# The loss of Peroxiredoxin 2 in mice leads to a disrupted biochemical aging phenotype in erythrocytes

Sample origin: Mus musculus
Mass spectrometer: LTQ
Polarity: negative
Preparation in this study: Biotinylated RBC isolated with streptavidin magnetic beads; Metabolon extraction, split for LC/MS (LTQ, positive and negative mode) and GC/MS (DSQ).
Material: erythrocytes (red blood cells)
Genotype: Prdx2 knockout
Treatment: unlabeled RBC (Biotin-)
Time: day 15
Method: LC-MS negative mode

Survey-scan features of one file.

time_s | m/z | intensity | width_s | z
310 | 585.3 | 1.4e3 | 4 | -
310 | 508.2 | 1.3e3 | 7 | -
310 | 872.2 | 1.1e3 | 4 | -
310 | 484.5 | 1.1e3 | 5 | -
310 | 377.9 | 1.3e4 | 2 | -
310 | 265.3 | 9.7e3 | 2 | -
310 | 291.2 | 9.6e3 | 3 | -
310 | 362.1 | 3.4e3 | 5 | -
310 | 388.6 | 2.9e3 | 4 | -
310 | 714.3 | 1.7e3 | 3 | -
310 | 571.3 | 1.1e3 | 7 | -
311 | 756.3 | 4.6e3 | 2 | 1
311 | 488.4 | 3.2e3 | 3 | -
311 | 487.5 | 2.2e3 | 4 | -
311 | 442.2 | 2.0e3 | 3 | -
311 | 657.3 | 1.6e3 | 4 | -
311 | 598.0 | 1.3e3 | 5 | -
311 | 498.4 | 1.1e3 | 11 | -
311 | 848.1 | 3.6e3 | 6 | -
311 | 272.4 | 2.7e3 | 7 | -
311 | 361.1 | 2.3e3 | 7 | -
311 | 234.3 | 2.2e3 | 3 | -
311 | 770.4 | 1.1e3 | 3 | -
312 | 305.2 | 1.1e4 | 3 | 1
312 | 355.3 | 7.1e3 | 4 | -
312 | 268.5 | 5.7e3 | 2 | -
312 | 274.1 | 2.6e3 | 2 | -
312 | 459.5 | 2.6e3 | 4 | -
312 | 660.4 | 1.5e3 | 2 | -
312 | 557.3 | 1.3e3 | 6 | -
312 | 593.2 | 1.2e3 | 3 | -
312 | 653.5 | 9.9e2 | 3 | -
312 | 460.4 | 6.4e3 | 2 | -
312 | 461.4 | 4.7e3 | 2 | 1
312 | 147.1 | 4.1e3 | 81 | -
312 | 560.2 | 3.6e3 | 1 | -
312 | 640.2 | 2.6e3 | 4 | -
312 | 458.3 | 2.5e3 | 5 | -
312 | 762.5 | 1.7e3 | 3 | -
313 | 221.3 | 9.5e3 | 2 | -
313 | 457.3 | 3.6e3 | 3 | -
313 | 351.0 | 3.3e3 | 7 | -
313 | 447.3 | 2.4e3 | 3 | -
313 | 648.6 | 2.2e3 | 2 | -
313 | 394.5 | 2.0e3 | 3 | -
313 | 479.3 | 1.9e3 | 2 | -
313 | 569.7 | 1.5e3 | 5 | -
313 | 770.3 | 6.8e3 | 2 | 1
313 | 245.2 | 5.0e3 | 5 | -
313 | 220.4 | 4.6e3 | 2 | -
313 | 160.2 | 2.9e3 | 7 | -
313 | 793.5 | 2.4e3 | 3 | -
313 | 625.2 | 2.4e3 | 3 | -
313 | 627.3 | 2.0e3 | 3 | -
313 | 246.1 | 2.0e3 | 6 | -
313 | 670.3 | 1.3e3 | 3 | -
313 | 607.4 | 1.0e3 | 5 | -
313 | 792.6 | 9.8e2 | 2 | -
313 | 343.3 | 1.1e4 | 3 | -
313 | 807.9 | 4.0e3 | 2 | -
313 | 415.4 | 3.9e3 | 4 | -
313 | 448.5 | 3.6e3 | 6 | -
313 | 661.2 | 2.6e3 | 3 | -
313 | 567.6 | 2.6e3 | 2 | -
313 | 664.1 | 2.1e3 | 3 | -
313 | 821.4 | 1.5e3 | 6 | -
313 | 540.4 | 1.5e3 | 3 | -
314 | 476.4 | 5.9e3 | 4 | -
314 | 264.3 | 3.8e3 | 11 | -
314 | 834.5 | 3.7e3 | 3 | -
314 | 489.3 | 3.4e3 | 3 | -
314 | 302.3 | 2.9e3 | 10 | -
314 | 510.2 | 2.7e3 | 3 | -
314 | 408.1 | 2.6e3 | 3 | -
314 | 466.5 | 2.6e3 | 7 | -
314 | 512.9 | 1.7e3 | 6 | -
314 | 666.4 | 1.5e3 | 2 | -
314 | 315.3 | 1.2e4 | 2 | -
314 | 644.1 | 9.0e3 | 2 | -
314 | 369.3 | 6.7e3 | 4 | -
314 | 654.3 | 6.4e3 | 2 | 1
314 | 569.1 | 5.8e3 | 2 | -
314 | 508.3 | 5.4e3 | 4 | 1
314 | 515.6 | 5.4e3 | 2 | -
314 | 514.7 | 5.1e3 | 3 | -
314 | 530.3 | 3.1e3 | 6 | -
314 | 470.3 | 3.0e3 | 3 | -
314 | 650.0 | 2.9e3 | 3 | -
314 | 583.4 | 2.8e3 | 5 | -
314 | 218.2 | 2.1e3 | 5 | -
314 | 246.4 | 2.0e3 | 6 | -
314 | 754.3 | 1.1e3 | 5 | -
315 | 412.2 | 1.0e4 | 3 | -
315 | 760.4 | 1.0e4 | 2 | 1
315 | 438.2 | 9.2e3 | 2 | -
315 | 486.4 | 7.6e3 | 2 | -
315 | 471.1 | 7.4e3 | 2 | -
315 | 484.5 | 6.0e3 | 3 | -
315 | 427.3 | 4.6e3 | 4 | -
315 | 819.2 | 4.4e3 | 4 | -
315 | 762.4 | 4.4e3 | 2 | -
315 | 519.4 | 4.2e3 | 4 | -
315 | 485.4 | 3.6e3 | 3 | -
315 | 247.2 | 3.4e3 | 7 | -
315 | 421.2 | 3.4e3 | 3 | -
315 | 126.1 | 3.3e3 | 4 | -
315 | 495.7 | 2.6e3 | 4 | -
315 | 497.5 | 2.5e3 | 4 | -
315 | 482.4 | 2.3e3 | 6 | -
315 | 304.4 | 2.2e3 | 5 | -
315 | 874.7 | 2.0e3 | 5 | -
315 | 590.3 | 1.3e3 | 4 | -
315 | 262.2 | 1.2e4 | 2 | -
315 | 453.2 | 1.2e4 | 3 | -
315 | 321.2 | 1.0e4 | 3 | -
315 | 442.5 | 8.1e3 | 3 | -
315 | 454.2 | 7.2e3 | 3 | -
315 | 416.2 | 5.6e3 | 4 | -
315 | 348.5 | 4.6e3 | 2 | -
315 | 483.4 | 3.3e3 | 3 | -
315 | 428.3 | 3.3e3 | 2 | -
315 | 516.9 | 3.3e3 | 4 | -
315 | 660.4 | 2.1e3 | 3 | -
315 | 504.2 | 2.1e3 | 7 | -
315 | 436.2 | 2.0e3 | 3 | -
315 | 679.2 | 1.8e3 | 2 | -
315 | 692.5 | 1.7e3 | 5 | -
315 | 630.9 | 1.7e3 | 2 | -
315 | 690.3 | 1.6e3 | 4 | -
315 | 757.1 | 1.3e3 | 3 | -
316 | 480.0 | 1.3e4 | 6 | 1
316 | 464.8 | 9.8e3 | 6 | 1
316 | 327.2 | 7.8e3 | 4 | -
316 | 356.3 | 6.7e3 | 3 | -
316 | 152.2 | 6.6e3 | 10 | -
316 | 212.2 | 6.2e3 | 4 | -
316 | 407.2 | 5.6e3 | 5 | -
316 | 352.3 | 4.4e3 | 2 | -
316 | 402.4 | 4.3e3 | 2 | -
316 | 490.4 | 3.8e3 | 2 | -
316 | 636.4 | 3.6e3 | 2 | -
316 | 744.4 | 3.6e3 | 5 | -
316 | 771.0 | 3.3e3 | 2 | -
316 | 178.2 | 3.0e3 | 6 | -
316 | 335.4 | 3.0e3 | 7 | -
316 | 791.9 | 8.4e3 | 2 | -
316 | 730.4 | 8.2e3 | 2 | 1
316 | 197.2 | 7.1e3 | 2 | -
316 | 182.3 | 5.9e3 | 4 | -
316 | 534.4 | 3.9e3 | 4 | -
316 | 420.3 | 4.6e3 | 7 | -
316 | 168.2 | 3.9e3 | 14 | -
316 | 350.4 | 3.5e3 | 5 | -
316 | 611.3 | 2.8e3 | 4 | -
316 | 493.0 | 2.3e3 | 8 | -
316 | 558.3 | 1.4e3 | 5 | -
317 | 373.1 | 1.1e4 | 4 | -
317 | 198.3 | 1.1e4 | 4 | -
317 | 433.1 | 9.6e3 | 3 | -
317 | 393.9 | 8.7e3 | 3 | -
317 | 526.4 | 8.7e3 | 2 | -
317 | 614.3 | 4.7e3 | 3 | -
317 | 644.6 | 1.6e3 | 3 | -
317 | 413.2 | 1.3e4 | 4 | -
317 | 532.2 | 1.2e4 | 3 | -
317 | 138.3 | 1.1e4 | 2 | -
317 | 407.6 | 1.1e4 | 3 | -
317 | 236.4 | 9.6e3 | 3 | -
317 | 870.1 | 9.6e3 | 3 | 1
317 | 533.3 | 9.1e3 | 3 | -
317 | 790.6 | 8.8e3 | 3 | -
317 | 334.5 | 8.3e3 | 3 | -
317 | 440.3 | 7.7e3 | 4 | -
317 | 539.4 | 7.4e3 | 4 | -
317 | 514.1 | 7.2e3 | 4 | -
317 | 623.1 | 6.4e3 | 5 | -
317 | 209.1 | 6.3e3 | 3 | -
317 | 834.1 | 6.2e3 | 4 | -
317 | 535.2 | 4.9e3 | 8 | -
317 | 828.2 | 4.3e3 | 4 | -
317 | 596.2 | 3.4e3 | 6 | -
317 | 552.4 | 3.3e3 | 3 | -
317 | 589.0 | 3.1e3 | 3 | -
318 | 691.5 | 1.2e4 | 3 | -
318 | 282.4 | 1.2e4 | 3 | -
318 | 363.1 | 1.1e4 | 10 | -
318 | 351.3 | 9.6e3 | 5 | -
318 | 513.6 | 9.4e3 | 3 | -
318 | 622.8 | 8.7e3 | 3 | -
318 | 657.0 | 8.4e3 | 3 | -
318 | 591.2 | 8.3e3 | 3 | -
318 | 846.4 | 8.2e3 | 2 | -
318 | 483.3 | 8.0e3 | 3 | -
318 | 488.2 | 8.0e3 | 5 | -
318 | 335.0 | 7.7e3 | 3 | -
318 | 525.3 | 5.8e3 | 3 | -
318 | 780.8 | 5.5e3 | 2 | -
318 | 604.5 | 5.3e3 | 2 | -
318 | 350.1 | 3.8e3 | 7 | -
318 | 520.6 | 2.6e3 | 4 | -
318 | 685.5 | 1.9e3 | 5 | -
318 | 323.3 | 1.3e4 | 3 | -
318 | 438.2 | 1.3e4 | 2 | -
318 | 174.4 | 1.2e4 | 3 | -
318 | 414.5 | 1.1e4 | 3 | -
318 | 472.3 | 1.0e4 | 3 | -
318 | 180.2 | 8.8e3 | 5 | -
318 | 371.2 | 7.8e3 | 8 | -
318 | 287.2 | 7.3e3 | 4 | -
318 | 232.2 | 6.2e3 | 4 | -
318 | 528.3 | 4.6e3 | 4 | -
318 | 642.8 | 4.3e3 | 4 | -
318 | 210.3 | 4.1e3 | 4 | -
318 | 920.7 | 3.4e3 | 5 | -
319 | 375.0 | 1.3e4 | 5 | -
319 | 271.0 | 9.3e3 | 3 | -
319 | 442.7 | 9.1e3 | 3 | -
319 | 776.0 | 5.1e3 | 5 | -
319 | 867.8 | 4.0e3 | 3 | -
319 | 412.6 | 1.3e4 | 2 | -
319 | 376.4 | 7.4e3 | 4 | -
319 | 420.7 | 6.9e3 | 4 | -
319 | 464.4 | 5.5e3 | 4 | -
319 | 720.5 | 4.3e3 | 2 | -
319 | 170.2 | 4.3e3 | 4 | -
319 | 140.2 | 2.1e3 | 13 | -
319 | 407.2 | 7.4e3 | 1 | -
319 | 363.7 | 5.3e3 | 3 | -
319 | 130.2 | 4.3e3 | 3 | -
320 | 309.3 | 1.1e4 | 4 | -
320 | 275.3 | 1.1e4 | 4 | -
320 | 857.6 | 9.4e3 | 5 | -
320 | 109.1 | 9.2e3 | 24 | -
320 | 647.7 | 8.5e3 | 3 | -
320 | 285.2 | 8.4e3 | 6 | -
320 | 638.3 | 6.1e3 | 3 | 1
320 | 178.1 | 2.4e3 | 2 | -
320 | 689.7 | 2.4e3 | 3 | -
320 | 423.3 | 1.3e4 | 3 | -
320 | 341.4 | 9.1e3 | 3 | -
320 | 240.4 | 8.2e3 | 2 | -
320 | 120.2 | 6.8e3 | 3 | -
320 | 195.0 | 6.7e3 | 3 | -
320 | 495.3 | 4.7e3 | 4 | -
320 | 499.9 | 4.3e3 | 3 | -
320 | 848.2 | 3.3e3 | 2 | -
320 | 584.4 | 2.0e3 | 3 | -
320 | 493.2 | 1.2e4 | 3 | -
320 | 161.1 | 1.2e4 | 3 | -
320 | 474.5 | 1.2e4 | 3 | -
320 | 432.7 | 1.2e4 | 1 | -
320 | 348.4 | 1.1e4 | 3 | -
320 | 862.4 | 1.1e4 | 1 | -
320 | 266.3 | 9.9e3 | 3 | -
320 | 394.9 | 9.8e3 | 2 | -
320 | 370.4 | 9.3e3 | 3 | -
320 | 585.1 | 8.9e3 | 1 | -
320 | 870.2 | 7.5e3 | 2 | -
320 | 821.4 | 6.7e3 | 3 | -
320 | 466.2 | 6.6e3 | 4 | -
320 | 701.4 | 6.1e3 | 3 | -
320 | 571.3 | 5.8e3 | 3 | -
320 | 636.4 | 5.6e3 | 3 | -
320 | 641.3 | 5.5e3 | 3 | -
320 | 745.6 | 4.9e3 | 5 | -
321 | 155.2 | 1.3e4 | 1 | -
321 | 181.3 | 1.2e4 | 3 | -
321 | 537.2 | 1.1e4 | 2 | -
321 | 528.7 | 8.9e3 | 2 | -
321 | 465.0 | 8.4e3 | 3 | -
321 | 111.1 | 8.3e3 | 11 | -
321 | 664.3 | 7.3e3 | 3 | -
321 | 525.2 | 6.7e3 | 3 | -
321 | 884.1 | 6.3e3 | 4 | -
321 | 536.3 | 6.2e3 | 4 | -
321 | 688.8 | 6.2e3 | 3 | -
321 | 658.3 | 5.6e3 | 3 | -
321 | 806.3 | 5.3e3 | 2 | -
321 | 234.1 | 5.2e3 | 3 | -
321 | 114.2 | 5.2e3 | 6 | -
321 | 523.9 | 4.4e3 | 3 | -
321 | 551.3 | 3.4e3 | 3 | -
321 | 683.2 | 2.5e3 | 3 | -
321 | 355.3 | 1.3e4 | 4 | -
321 | 451.4 | 1.2e4 | 1 | -
321 | 593.6 | 1.1e4 | 1 | -
321 | 354.5 | 8.6e3 | 3 | -
321 | 530.3 | 8.3e3 | 3 | -
321 | 471.7 | 7.9e3 | 6 | -
321 | 148.2 | 7.7e3 | 6 | -
321 | 416.2 | 7.6e3 | 3 | -
321 | 453.6 | 7.1e3 | 4 | -
321 | 246.3 | 4.6e3 | 6 | -
321 | 612.3 | 3.1e3 | 3 | -
322 | 273.0 | 1.3e4 | 2 | -
322 | 686.6 | 1.0e4 | 2 | -
322 | 274.1 | 1.0e4 | 3 | -
322 | 125.2 | 9.0e3 | 3 | -
322 | 569.4 | 8.7e3 | 3 | -
322 | 503.9 | 7.3e3 | 3 | -
322 | 533.2 | 6.8e3 | 3 | -
322 | 479.5 | 6.7e3 | 7 | -
322 | 564.2 | 4.5e3 | 3 | -
322 | 538.8 | 4.5e3 | 4 | -
322 | 611.1 | 3.9e3 | 4 | -
322 | 550.8 | 3.4e3 | 4 | -
322 | 206.3 | 2.8e3 | 4 | -
322 | 248.3 | 1.1e4 | 3 | -
322 | 496.4 | 9.4e3 | 4 | -
322 | 660.1 | 9.4e3 | 3 | -
322 | 288.8 | 7.2e3 | 4 | -
322 | 514.4 | 7.0e3 | 3 | -
322 | 407.5 | 6.6e3 | 3 | -
322 | 237.2 | 5.2e3 | 5 | -
322 | 247.2 | 4.8e3 | 8 | -
322 | 362.3 | 8.4e3 | 3 | -
322 | 144.3 | 6.7e3 | 10 | -
322 | 220.3 | 5.1e3 | 7 | -
322 | 556.8 | 4.2e3 | 3 | -
322 | 794.4 | 3.5e3 | 3 | -
322 | 126.2 | 3.4e3 | 8 | -
322 | 772.6 | 2.2e3 | 3 | -
323 | 437.3 | 1.1e4 | 4 | -
323 | 189.3 | 9.0e3 | 6 | -
323 | 424.6 | 6.6e3 | 5 | -
323 | 635.4 | 5.1e3 | 5 | -
323 | 476.2 | 4.8e3 | 3 | -
323 | 870.6 | 4.5e3 | 2 | -
323 | 265.3 | 1.2e4 | 3 | -
323 | 534.5 | 6.3e3 | 2 | -
323 | 438.5 | 6.1e3 | 2 | -
323 | 661.1 | 6.0e3 | 3 | -
323 | 634.8 | 5.4e3 | 3 | -
323 | 380.3 | 4.3e3 | 3 | -
323 | 673.8 | 4.2e3 | 3 | -
323 | 690.2 | 4.2e3 | 2 | -
323 | 609.7 | 4.0e3 | 4 | -
323 | 693.6 | 3.9e3 | 4 | -
323 | 142.1 | 2.5e3 | 4 | -
323 | 527.3 | 1.1e4 | 1 | -
323 | 420.5 | 1.1e4 | 3 | -
323 | 487.4 | 8.6e3 | 5 | -
323 | 818.1 | 8.3e3 | 4 | -
323 | 342.4 | 6.8e3 | 3 | -
323 | 261.3 | 6.7e3 | 6 | -
323 | 528.4 | 6.6e3 | 2 | -
323 | 462.5 | 6.2e3 | 3 | -
323 | 296.3 | 5.6e3 | 7 | -
323 | 624.2 | 5.2e3 | 2 | -
323 | 662.4 | 4.6e3 | 4 | -
323 | 606.1 | 4.1e3 | 5 | -
323 | 492.7 | 3.7e3 | 3 | -
323 | 634.3 | 3.5e3 | 3 | -
323 | 679.6 | 3.2e3 | 4 | -
323 | 643.4 | 3.1e3 | 3 | -
323 | 434.8 | 2.5e3 | 2 | -
324 | 412.3 | 5.9e3 | 1 | -
324 | 420.1 | 5.2e3 | 4 | -
324 | 450.4 | 4.6e3 | 6 | -
324 | 608.6 | 3.9e3 | 3 | -
324 | 260.3 | 3.8e3 | 6 | -
324 | 389.2 | 1.2e4 | 4 | -
324 | 454.6 | 1.2e4 | 3 | -
324 | 554.6 | 9.6e3 | 6 | -
324 | 466.6 | 6.4e3 | 5 | -
324 | 595.0 | 6.1e3 | 4 | -
324 | 436.3 | 4.1e3 | 4 | -
324 | 480.4 | 3.9e3 | 2 | -
324 | 550.4 | 3.8e3 | 3 | -
324 | 503.5 | 3.6e3 | 5 | -
324 | 623.2 | 3.6e3 | 3 | -
324 | 515.6 | 3.6e3 | 4 | -
324 | 307.3 | 1.2e4 | 3 | -
324 | 765.5 | 1.2e4 | 14 | -
324 | 431.4 | 1.0e4 | 6 | -
324 | 365.3 | 8.8e3 | 5 | -
324 | 521.3 | 7.1e3 | 4 | -
324 | 556.4 | 6.8e3 | 3 | -
324 | 335.4 | 6.7e3 | 7 | -
324 | 542.5 | 5.9e3 | 7 | -
324 | 478.3 | 4.9e3 | 2 | -
324 | 750.6 | 4.7e3 | 5 | -
324 | 355.9 | 4.4e3 | 4 | -
324 | 604.5 | 2.3e3 | 2 | -
324 | 238.3 | 2.2e3 | 3 | -
325 | 400.0 | 1.3e4 | 4 | -
325 | 418.3 | 1.1e4 | 3 | -
325 | 496.3 | 1.0e4 | 2 | -
325 | 287.1 | 1.0e4 | 4 | -
325 | 519.7 | 8.4e3 | 3 | -
325 | 433.1 | 8.0e3 | 4 | -
325 | 678.4 | 7.4e3 | 6 | -
325 | 652.6 | 7.2e3 | 8 | -
325 | 667.6 | 7.0e3 | 5 | -
325 | 660.5 | 6.5e3 | 3 | -
325 | 594.4 | 4.9e3 | 4 | -
325 | 203.2 | 4.4e3 | 8 | -
325 | 862.4 | 4.2e3 | 3 | -
325 | 322.5 | 4.0e3 | 3 | -
325 | 563.6 | 4.0e3 | 5 | -
